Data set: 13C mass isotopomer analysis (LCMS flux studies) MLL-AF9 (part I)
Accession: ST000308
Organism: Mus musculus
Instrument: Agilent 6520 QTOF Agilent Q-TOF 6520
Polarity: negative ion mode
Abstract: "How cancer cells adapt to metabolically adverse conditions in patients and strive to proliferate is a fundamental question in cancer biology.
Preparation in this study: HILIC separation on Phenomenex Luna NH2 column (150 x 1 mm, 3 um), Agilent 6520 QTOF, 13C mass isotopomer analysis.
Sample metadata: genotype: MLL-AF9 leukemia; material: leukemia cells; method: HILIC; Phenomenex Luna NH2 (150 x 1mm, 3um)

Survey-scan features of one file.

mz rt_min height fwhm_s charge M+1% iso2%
445.134 0.18 2.0e3 9 - - -
134.894 0.19 1.5e3 8 - - -
689.613 0.21 1.3e3 12 - - -
515.282 0.29 1.4e3 14 - - -
676.505 0.43 2.0e3 24 - - -
655.528 0.44 1.4e3 8 - - -
210.929 0.44 1.4e3 5 - - -
443.228 0.46 2.2e3 8 - - -
235.180 0.46 1.6e3 60 - - -
248.041 0.46 1.4e3 17 - - -
249.032 0.49 5.1e3 39 - - -
581.075 0.54 2.0e3 47 1 37 -
654.544 0.61 1.3e3 9 - - -
347.090 0.64 1.3e3 33 - - -
286.912 0.66 2.0e3 23 - - -
445.220 0.66 1.3e3 9 - - -
359.117 0.68 1.2e3 44 - - -
423.088 0.69 1.2e3 6 - - -
758.489 0.71 1.4e3 33 - - -
271.152 0.73 1.4e3 12 - - -
286.909 0.74 1.7e3 39 - - -
653.536 0.74 1.3e3 42 - - -
674.494 0.78 2.1e3 51 - - -
778.570 0.78 1.5e3 62 - - -
370.243 0.86 1.4e3 75 - - -
808.563 0.88 1.8e3 34 - - -
331.099 0.88 1.5e3 40 - - -
504.098 0.91 1.2e3 39 - - -
289.059 0.93 2.5e3 70 - - -
401.044 0.94 1.7e3 54 - - -
653.543 0.94 1.4e3 11 - - -
407.154 0.99 1.3e3 79 - - -
627.543 1.01 1.2e3 33 1 48 -
674.488 1.03 2.2e3 6 - - -
466.146 1.03 1.9e3 12 - - -
329.090 1.04 2.0e3 16 - - -
581.073 1.04 1.8e3 36 - - -
393.281 1.08 1.3e3 9 - - -
676.502 1.11 2.1e3 64 - - -
689.614 1.13 1.4e3 34 - - -
249.032 1.16 5.4e3 24 - - -
681.565 1.16 2.5e3 11 - - -
347.088 1.16 1.4e3 30 - - -
326.035 1.19 2.0e3 50 - - -
517.147 1.21 1.7e3 60 - - -
753.553 1.21 1.5e3 68 - - -
808.547 1.24 1.5e3 11 - - -
758.491 1.24 1.3e3 36 - - -
689.621 1.26 1.2e3 8 - - -
198.953 1.33 1.7e3 30 - - -
793.588 1.34 2.0e3 72 - - -
851.664 1.34 1.6e3 39 - - -
654.549 1.34 1.6e3 50 - - -
653.538 1.36 1.7e3 30 - - -
768.553 1.38 5.7e3 64 - - -
823.586 1.38 1.6e3 8 - - -
359.114 1.38 1.3e3 30 - - -
664.583 1.38 1.2e3 13 - - -
465.148 1.41 4.6e3 25 1 42 -
656.570 1.41 3.8e3 44 - - -
794.577 1.41 1.7e3 46 1 57 -
393.278 1.41 1.6e3 22 - - -
677.535 1.43 3.3e3 34 1 60 82
662.551 1.43 3.1e3 49 - - -
289.057 1.43 2.3e3 21 - - -
516.152 1.43 1.4e3 34 - - -
599.230 1.44 2.7e3 74 - - -
599.526 1.44 2.5e3 26 - - -
655.519 1.44 2.3e3 54 - - -
663.535 1.44 2.0e3 8 - - -
808.566 1.44 1.5e3 8 - - -
669.612 1.44 1.4e3 21 - - -
692.621 1.44 1.3e3 32 - - -
681.559 1.46 2.6e3 24 - - -
606.481 1.46 2.2e3 83 1 47 -
652.543 1.46 1.9e3 62 - - -
697.174 1.46 1.8e3 60 - - -
689.614 1.46 1.4e3 16 - - -
842.627 1.48 5.3e3 34 1 57 -
401.045 1.48 1.4e3 16 - - -
667.603 1.48 1.3e3 22 - - -
525.144 1.48 1.3e3 20 - - -
447.016 1.48 1.2e3 12 - - -
695.311 1.49 5.6e3 4 1 39 -
769.558 1.49 2.9e3 47 - - -
822.592 1.49 2.8e3 14 1 51 56
670.602 1.49 1.7e3 42 - - -
730.557 1.49 1.6e3 57 1 57 -
431.299 1.51 1.3e3 4 - - -
473.216 1.53 5.6e3 6 - - -
407.254 1.53 4.6e3 4 - - -
409.261 1.53 2.6e3 4 - - -
332.090 1.56 2.0e3 4 - - -
359.109 1.56 1.4e3 10 - - -
466.139 1.56 1.4e3 8 - - -
432.164 1.56 1.3e3 6 - - -
343.099 1.56 1.2e3 8 - - -
329.091 1.58 4.5e3 10 - - -
423.098 1.58 3.8e3 7 - - -
330.081 1.58 3.5e3 10 - - -
288.067 1.58 3.1e3 10 - - -
303.077 1.58 2.8e3 11 - - -
333.107 1.58 2.3e3 7 - - -
502.247 1.58 1.9e3 11 - - -
374.139 1.58 1.9e3 14 - - -
197.806 1.58 1.8e3 16 - - -
458.214 1.58 1.7e3 11 - - -
317.094 1.59 3.2e3 13 - - -
422.110 1.59 2.9e3 5 - - -
327.028 1.59 2.9e3 9 - - -
316.063 1.59 2.4e3 10 - - -
215.031 1.59 2.4e3 10 - - -
304.065 1.59 2.1e3 11 - - -
450.106 1.59 1.8e3 4 - - -
488.254 1.59 1.6e3 7 - - -
531.280 1.59 1.6e3 9 - - -
291.095 1.59 1.3e3 13 - - -
390.129 1.61 2.8e3 9 - - -
424.101 1.61 2.3e3 7 - - -
372.134 1.61 2.3e3 12 - - -
431.173 1.61 2.2e3 14 - - -
332.095 1.61 1.8e3 6 - - -
648.284 1.61 1.5e3 6 - - -
664.322 1.61 1.4e3 13 - - -
543.271 1.61 1.4e3 12 - - -
329.921 1.61 1.2e3 10 - - -
636.242 1.63 3.9e3 9 - - -
470.254 1.63 3.4e3 18 - - -
233.924 1.63 3.2e3 10 - - -
234.922 1.63 3.1e3 10 - - -
141.016 1.63 3.0e3 17 - - -
306.074 1.63 2.7e3 15 - - -
160.841 1.63 2.6e3 12 - - -
195.032 1.63 2.6e3 10 - - -
486.247 1.63 2.5e3 12 - - -
503.269 1.63 2.2e3 20 - - -
356.993 1.63 2.0e3 6 - - -
415.176 1.63 2.0e3 12 - - -
311.910 1.63 1.8e3 6 - - -
527.274 1.63 1.6e3 16 - - -
290.069 1.63 1.6e3 11 - - -
196.902 1.63 1.6e3 9 - - -
619.246 1.63 1.3e3 10 - - -
417.179 1.63 1.3e3 7 - - -
128.895 1.63 1.2e3 7 - - -
146.866 1.64 4.5e3 13 - - -
336.897 1.64 4.3e3 9 1 28 -
670.222 1.64 3.6e3 11 - - -
161.841 1.64 2.9e3 10 - - -
159.844 1.64 2.7e3 10 - - -
260.919 1.64 2.7e3 9 - - -
162.838 1.64 2.5e3 10 - - -
314.904 1.64 2.3e3 9 - - -
270.939 1.64 2.1e3 10 - - -
292.891 1.64 2.1e3 9 - - -
517.266 1.64 1.7e3 19 1 47 -
130.888 1.64 1.7e3 5 - - -
489.270 1.64 1.7e3 14 - - -
313.908 1.64 1.5e3 9 - - -
209.933 1.64 1.4e3 10 - - -
174.985 1.64 1.4e3 12 - - -
689.348 1.64 1.3e3 11 - - -
136.936 1.66 3.3e3 9 - - -
487.279 1.66 3.1e3 21 - - -
214.912 1.66 2.4e3 9 - - -
501.256 1.66 2.1e3 12 - - -
472.246 1.66 2.0e3 23 - - -
134.893 1.66 1.8e3 10 - - -
663.342 1.66 1.5e3 19 - - -
488.263 1.66 1.3e3 12 - - -
144.869 1.68 4.4e3 13 - - -
511.222 1.68 4.0e3 4 - - -
192.957 1.68 2.6e3 11 - - -
640.278 1.68 2.2e3 16 1 46 -
687.613 1.68 1.9e3 4 - - -
148.862 1.68 1.6e3 13 - - -
195.810 1.69 1.9e3 14 - - -
724.484 1.69 1.8e3 4 - - -
469.220 1.69 1.5e3 16 - - -
538.254 1.71 5.0e3 5 - - -
684.236 1.73 3.8e3 6 - - -
648.263 1.73 3.8e3 5 - - -
471.251 1.73 2.7e3 12 - - -
686.235 1.73 2.1e3 6 - - -
500.251 1.73 1.4e3 7 - - -
315.113 1.73 1.2e3 12 - - -
635.217 1.74 2.2e3 4 - - -
476.921 1.74 1.8e3 12 - - -
490.935 1.74 1.6e3 11 - - -
645.127 1.76 3.9e3 15 1 50 69
723.594 1.76 3.8e3 14 1 42 -
438.961 1.76 3.5e3 10 - - -
499.258 1.76 3.4e3 12 1 41 -
440.961 1.76 3.0e3 12 - - -
607.287 1.76 2.5e3 17 - - -
472.926 1.76 2.4e3 14 - - -
501.264 1.76 2.3e3 16 - - -
488.937 1.76 2.1e3 14 - - -
517.274 1.76 2.1e3 9 - - -
529.292 1.76 2.0e3 14 - - -
